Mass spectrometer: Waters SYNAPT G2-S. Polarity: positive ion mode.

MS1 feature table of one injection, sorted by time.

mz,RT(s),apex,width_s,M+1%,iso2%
265.120,262,2.2e3,4,-,-
222.098,262,1.4e3,4,-,-
236.091,262,1.3e3,7,-,-
278.065,262,1.1e3,4,-,-
262.090,262,9.8e2,4,-,-
241.105,262,8.8e2,7,-,-
225.123,262,8.7e2,10,-,-
293.055,262,8.0e2,4,-,-
165.064,262,7.2e2,6,-,-
247.108,262,6.8e2,4,-,-
246.133,262,6.2e2,4,-,-
237.124,262,5.3e2,6,-,-
452.153,263,1.8e3,4,-,-
527.046,263,1.7e3,3,-,-
152.070,263,1.6e3,5,-,-
107.049,263,1.2e3,5,-,-
178.085,263,5.9e2,11,-,-
172.096,264,2.8e3,5,-,-
135.055,264,2.5e3,3,-,-
269.149,264,2.1e3,3,18,-
417.116,264,1.8e3,4,-,-
116.034,264,1.4e3,3,-,-
160.096,264,1.4e3,4,17,-
253.116,264,1.3e3,4,-,-
271.060,264,1.3e3,4,-,-
153.065,264,9.9e2,4,-,-
142.086,264,9.8e2,6,-,-
213.068,264,9.8e2,4,-,-
175.148,264,8.9e2,4,-,-
110.060,264,8.9e2,4,-,-
149.096,264,8.7e2,6,-,-
133.101,264,7.6e2,5,-,-
128.070,264,6.8e2,5,-,-
100.075,264,6.6e2,5,-,-
122.060,264,6.6e2,7,-,-
136.061,264,6.3e2,5,-,-
168.066,264,6.0e2,9,-,-
174.112,264,5.7e2,5,-,-
173.131,264,5.7e2,5,-,-
130.065,264,5.5e2,4,-,-
